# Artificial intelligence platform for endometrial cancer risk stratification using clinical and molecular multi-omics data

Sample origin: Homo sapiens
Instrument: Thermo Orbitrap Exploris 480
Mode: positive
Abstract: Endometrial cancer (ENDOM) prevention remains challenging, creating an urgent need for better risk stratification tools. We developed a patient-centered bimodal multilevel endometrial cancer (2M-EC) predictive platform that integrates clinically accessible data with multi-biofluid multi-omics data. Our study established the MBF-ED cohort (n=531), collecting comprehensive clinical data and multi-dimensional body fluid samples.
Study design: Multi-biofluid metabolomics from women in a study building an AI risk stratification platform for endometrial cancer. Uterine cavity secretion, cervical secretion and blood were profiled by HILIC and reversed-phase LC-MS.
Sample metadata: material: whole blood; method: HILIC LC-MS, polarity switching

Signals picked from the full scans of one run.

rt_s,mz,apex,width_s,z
60,403.357,1.5e6,41,-
60,449.362,1.1e6,34,-
60,362.151,1.1e6,12,-
60,297.243,1.1e6,18,-
60,84.397,8.3e5,14,-
60,502.397,6.3e5,17,-
60,245.059,6.1e5,7,-
60,545.418,5.9e5,26,-
60,442.162,5.5e5,18,-
60,404.171,5.4e5,4,-
60,118.065,5.2e5,38,-
60,613.445,5.0e5,16,-
60,463.378,4.8e5,19,-
60,282.279,2.1e6,3,1
60,316.284,9.6e5,5,-
60,387.145,8.2e5,5,-
60,223.169,8.1e5,39,-
60,520.407,7.3e5,28,-
60,406.376,5.7e5,11,-
60,374.363,5.0e5,6,-
61,555.441,9.2e5,18,-
61,256.264,7.7e5,7,-
61,467.372,5.0e5,34,-
62,239.149,4.6e6,17,-
62,344.228,2.1e6,22,-
62,332.331,1.5e6,6,1
62,727.499,1.3e6,5,2
62,573.409,1.1e6,8,2
62,234.207,9.7e5,10,-
62,541.461,7.9e5,30,1
62,113.071,4.8e5,16,-
62,346.331,3.3e6,8,1
62,327.201,2.3e6,23,-
62,435.347,2.0e6,17,-
62,540.425,1.1e6,4,-
62,422.100,1.0e6,5,-
62,431.352,6.8e5,33,-
62,137.046,6.3e5,6,-
62,98.060,6.2e5,18,-
63,331.205,2.9e6,26,1
63,431.315,2.1e6,10,1
63,391.238,1.3e6,5,-
63,522.423,1.1e6,34,-
63,531.440,1.1e6,18,-
63,280.264,8.8e5,4,-
63,487.340,8.6e5,15,-
63,592.464,4.8e5,34,-
64,305.157,7.7e5,19,-
64,207.110,3.9e6,15,1
64,242.284,3.3e6,5,1
64,143.118,1.7e6,18,-
64,593.476,1.1e6,33,-
64,595.421,1.1e6,8,-
64,616.464,6.9e5,28,-
64,561.413,6.5e5,27,-
64,165.066,5.2e5,14,-
65,125.107,3.6e6,18,-
65,315.134,9.0e5,46,-
65,113.046,5.2e5,37,-
66,154.069,3.2e6,17,-
66,130.065,2.2e6,36,1
66,371.228,1.3e6,26,-
66,595.923,7.5e5,12,-
66,194.104,5.8e5,18,-
66,389.257,4.9e5,24,-
67,167.118,4.6e5,18,-
68,749.513,8.0e5,5,2
68,617.936,6.6e5,12,2
68,163.123,4.6e5,11,-
68,254.212,4.6e5,7,-
68,171.113,1.0e6,16,-
68,530.192,5.8e5,25,-
69,207.087,1.8e6,18,-
69,517.388,8.2e5,42,-
69,157.076,7.4e5,28,-
70,146.060,1.8e6,28,-
70,519.404,1.7e6,33,-
70,615.461,1.7e6,25,-
70,227.212,1.1e6,13,-
70,336.063,8.2e5,16,-
70,445.331,7.1e5,24,-
70,284.331,5.8e5,6,-
70,253.170,5.8e5,40,-
70,506.428,5.6e5,31,-
70,83.060,3.0e6,6,-
70,124.087,1.7e6,17,-
70,617.435,8.6e5,13,-
70,260.259,5.8e5,5,-
71,597.449,1.5e6,35,-
71,244.264,7.5e5,5,-
71,368.316,7.1e5,9,-
71,665.245,4.9e5,15,-
72,558.459,1.9e6,41,-
72,173.071,1.5e6,48,-
72,210.185,1.0e6,16,-
72,461.362,7.0e5,23,-
72,580.501,5.9e5,31,1
72,601.479,5.0e5,34,-
72,218.212,2.9e6,13,1
72,878.569,5.1e5,13,1
73,771.526,5.0e5,6,-
73,433.320,6.9e5,4,-
73,639.949,5.7e5,19,-
74,333.144,2.1e6,8,1
74,88.076,7.5e5,11,-
74,598.452,7.5e5,30,-
74,289.257,6.6e5,12,-
74,129.066,6.3e5,11,-
74,882.599,5.6e5,9,1
74,261.222,4.8e5,38,-
74,551.467,4.7e5,31,-
75,83.060,3.4e6,9,-
75,148.097,2.6e6,9,-
75,246.152,2.5e6,25,-
75,576.470,2.0e6,42,-
75,177.066,1.6e6,12,-
75,175.087,1.3e6,35,-
75,599.464,1.2e6,29,-
75,155.053,1.0e6,13,-
75,97.076,6.2e5,25,-
75,880.583,5.0e5,15,-
75,872.652,4.7e5,11,-
75,816.589,3.8e6,22,1
76,130.086,3.4e6,9,1
76,136.039,3.1e6,11,1
76,106.086,1.7e6,9,-
76,116.071,1.1e6,10,-
76,84.044,8.3e5,11,-
76,367.284,5.2e5,14,-
77,583.254,1.1e6,11,-
77,134.081,9.8e5,10,-
78,547.218,3.4e6,30,-
78,242.248,1.7e6,14,-
78,639.447,1.1e6,15,1
78,247.094,7.2e5,35,-
78,392.360,4.5e5,11,-
78,476.306,1.8e6,15,1
78,473.362,8.4e5,36,-
78,437.148,8.2e5,28,-
78,387.145,6.7e5,7,-
78,589.445,6.4e5,15,1
78,846.635,6.3e5,15,1
78,88.066,4.6e5,23,-
79,275.049,3.6e6,21,1
79,581.239,8.3e5,19,-
80,619.490,3.4e6,40,-
80,388.254,2.3e6,27,-
80,384.133,2.1e6,7,1
80,400.107,1.4e6,8,-
80,814.572,1.2e6,19,1
80,582.246,1.1e6,12,-
80,169.097,6.8e5,21,-
80,572.334,5.4e5,6,-
80,858.598,2.6e6,12,1
80,844.620,9.4e5,14,1
80,848.651,6.5e5,10,-
80,842.603,5.2e5,21,-
81,183.113,1.8e6,13,-
81,661.962,8.5e5,11,2
81,469.389,7.6e5,19,-
81,112.896,6.4e5,9,-
82,344.140,1.2e6,8,-
82,282.066,4.8e5,11,-
82,840.587,8.1e5,17,1
82,812.557,5.8e5,8,1
82,683.975,4.6e5,9,-
83,97.040,1.0e6,14,-
83,661.460,9.9e5,11,-
83,569.200,8.8e5,30,-
83,774.543,8.5e5,9,-
83,415.254,7.6e5,13,-
83,404.360,6.0e5,13,-
83,621.498,5.1e5,13,-
83,264.136,5.0e5,12,-
83,529.208,4.9e5,27,-
83,90.957,4.8e5,11,-
83,385.167,4.5e5,6,-
83,108.056,5.2e6,26,-
83,432.280,2.2e6,28,-
83,75.100,1.4e6,103,-
83,129.102,1.2e6,13,-
83,158.060,1.1e6,48,-
83,286.311,7.8e5,11,-
83,85.175,7.6e5,5,-
83,160.097,7.0e5,9,-
84,820.622,4.6e6,14,1
84,136.062,2.3e6,61,-
84,780.592,7.5e5,19,-
84,124.076,6.4e5,11,-
84,92.286,5.7e5,7,-
84,376.130,5.3e5,15,-
85,464.283,2.7e6,9,1
85,282.279,1.6e6,13,-
85,145.076,1.4e6,61,-
85,620.494,1.4e6,19,-
85,214.253,1.1e6,8,-
85,263.237,1.1e6,20,-
85,403.177,9.0e5,9,-
85,894.600,8.6e5,10,1
85,429.336,8.1e5,19,-
85,262.107,6.2e5,16,-
85,856.583,4.4e6,17,1
85,631.432,9.5e5,10,-
85,92.621,7.7e5,13,-
85,489.356,7.5e5,7,-
85,223.105,6.3e5,7,-
85,535.398,5.4e5,30,-
85,148.039,4.8e5,33,-
86,218.092,3.4e6,40,-
86,635.464,2.5e6,7,1
86,788.556,1.9e6,9,1
86,92.734,1.7e6,12,-
86,563.428,1.5e6,15,-
86,92.510,1.5e6,11,-
86,852.551,1.1e6,14,-
86,453.209,1.0e6,11,-
86,541.386,6.1e5,3,-
86,217.702,5.0e5,7,-
87,261.104,3.8e6,9,-
87,872.555,3.4e6,8,1
87,868.525,1.1e6,8,1
87,92.845,1.0e6,11,-
87,491.372,8.8e5,41,1
87,750.542,8.6e5,13,1
87,579.402,7.7e5,8,-
87,409.183,6.4e5,6,-
87,203.081,5.4e5,44,-
87,85.287,4.9e5,9,-
87,870.540,2.3e6,9,1
87,299.258,9.7e5,15,-
87,254.212,9.3e5,11,-
87,280.264,7.3e5,11,-
87,88.401,7.1e5,11,-
87,92.286,6.7e5,7,-
87,362.175,6.7e5,13,-
87,253.253,5.7e5,17,-
87,88.051,5.6e5,24,-
88,764.558,1.5e6,13,1
88,88.290,1.2e6,13,-
88,564.431,6.9e5,8,-
88,354.300,6.9e5,5,-
88,871.600,6.7e5,11,-
88,151.061,6.6e5,13,-
88,853.555,6.0e5,7,-
89,634.452,7.7e5,11,-
89,822.592,7.6e5,11,-
89,613.421,7.2e5,8,-
89,89.619,5.7e6,5,-
89,683.473,8.3e5,15,-
89,749.531,6.8e5,5,-
90,362.121,7.1e5,5,-
90,748.527,7.0e5,11,-
90,244.264,6.5e5,13,-
90,818.562,4.8e5,12,-
90,875.570,4.5e5,5,-
91,848.555,4.6e6,11,1
91,228.269,1.0e6,9,-
91,114.066,5.6e5,32,-
91,219.096,4.6e5,15,-
91,90.067,2.9e6,15,-
91,89.955,1.8e6,21,-
91,90.179,1.5e6,13,-
91,497.236,1.1e6,9,-
91,870.599,1.0e6,9,-
91,147.055,6.8e5,21,-
91,93.837,6.5e5,14,-
91,459.279,5.5e5,5,-
91,98.060,5.0e5,5,-
92,272.259,5.0e5,7,-
93,820.583,2.2e6,11,1
93,332.331,1.1e6,4,-
93,122.081,6.6e5,15,-
93,242.284,2.8e6,4,-
93,74.060,8.1e5,10,-
94,258.279,6.0e6,12,1
95,89.843,3.3e6,15,-
95,454.389,7.6e5,25,-
95,769.477,7.3e5,11,-
95,92.062,7.0e5,10,-
95,842.508,6.2e5,11,-
95,168.113,4.9e5,8,-
95,116.071,1.7e6,10,-
95,608.385,1.0e6,5,-
95,170.071,7.2e5,36,-
95,752.557,6.3e5,11,-
95,162.066,5.8e5,15,-
95,150.058,4.8e5,6,-
96,391.238,9.0e5,19,-
96,795.569,7.3e5,11,-
96,201.644,6.5e5,11,-
97,304.300,5.0e6,5,1
97,796.582,3.4e6,11,-
97,785.451,8.5e5,11,-
99,85.399,7.9e5,14,-
99,797.585,2.0e6,13,-
99,453.368,1.1e6,10,-
99,705.989,8.9e5,12,-
99,202.180,7.4e5,20,-
100,86.060,4.1e6,39,-
101,520.333,1.8e6,15,-
101,91.170,5.8e5,18,-
101,792.550,2.8e6,11,1
101,794.565,1.6e6,11,-
101,87.176,1.6e6,8,-
101,97.076,1.3e6,16,-
101,112.062,9.7e5,10,-
101,81.070,6.5e5,13,-
101,754.575,4.7e5,4,-
101,340.259,4.6e5,8,-
102,813.617,5.3e6,21,-
102,99.055,1.6e6,51,-
102,89.395,9.2e5,15,-
102,504.413,8.5e5,7,-
102,195.644,6.9e5,15,-
103,114.066,6.5e5,11,-
103,89.507,5.0e5,20,-
103,574.454,4.9e5,6,-
103,743.578,2.6e6,13,-
103,782.645,2.0e6,15,-
103,745.478,9.3e5,17,-
103,705.486,8.5e5,15,-
104,782.474,3.0e6,17,1
104,86.729,2.2e6,14,-
104,819.513,9.8e5,18,-
104,181.159,5.4e5,8,-
104,187.144,5.3e5,8,-
104,730.537,5.0e5,6,-
104,437.149,4.6e5,7,-
105,84.286,1.0e6,20,-
105,200.237,2.6e6,10,-
105,431.352,7.5e5,18,-
105,761.452,7.3e5,15,-
105,517.388,6.5e5,21,-
106,742.574,5.1e6,15,-
106,778.537,4.8e6,16,1
106,87.177,3.5e6,4,-
106,802.535,2.4e6,12,1
106,818.509,2.1e6,14,-
106,814.622,1.7e6,15,-
106,87.512,7.5e5,4,-
106,291.273,7.1e5,7,-
106,463.341,6.1e5,17,-
106,199.108,5.6e5,13,-
107,86.840,1.1e6,15,-
107,798.596,9.0e5,26,-
107,563.428,6.3e5,11,-
107,596.496,5.6e5,15,-
108,770.602,3.6e6,23,1
108,795.568,6.0e5,6,-
108,765.525,5.1e5,5,-
109,470.392,5.0e5,9,-
109,768.552,3.0e6,12,1
110,740.559,9.1e5,16,-
110,766.536,5.7e5,13,-
110,389.341,5.3e5,11,-
110,72.081,4.6e5,5,-
111,764.521,8.3e5,10,-
111,239.149,5.4e5,12,-
111,433.321,5.2e5,3,-
111,95.060,4.8e5,12,-
111,87.288,3.4e6,14,-
111,82.053,8.2e5,19,-
111,473.362,6.1e5,19,-
111,465.357,5.8e5,9,-
111,561.412,5.2e5,13,-
112,824.554,3.4e6,11,1
112,435.347,1.6e6,19,-
112,615.460,1.1e6,15,1
112,727.499,1.1e6,12,-
112,631.433,5.4e5,12,-
112,464.282,5.4e5,7,-
112,502.397,5.1e5,18,-
112,856.582,5.1e5,7,-
112,164.935,5.0e5,6,-
112,776.520,4.6e5,5,-
113,403.357,1.5e6,12,-
113,137.046,5.0e5,12,-
113,87.401,3.0e6,8,-
113,784.678,1.0e6,10,-
113,433.367,8.5e5,18,-
113,562.490,6.6e5,21,-
113,169.097,6.5e5,33,-
114,87.512,1.5e6,15,-
114,429.336,6.3e5,20,-
114,747.492,5.8e5,10,-
114,118.065,4.9e5,9,-
114,555.440,4.6e5,9,-
115,97.040,1.9e6,42,-
115,122.071,1.7e6,59,-
115,241.170,7.3e5,5,-
115,623.503,5.9e5,9,-
115,504.412,5.4e5,11,-
115,549.451,5.4e5,10,-
115,728.001,4.9e5,7,-
115,754.538,5.3e6,17,1
115,635.462,5.6e5,10,-
116,547.435,5.7e5,7,-
117,231.251,3.8e6,16,-
117,242.284,1.5e6,8,-
117,167.093,1.5e6,15,-
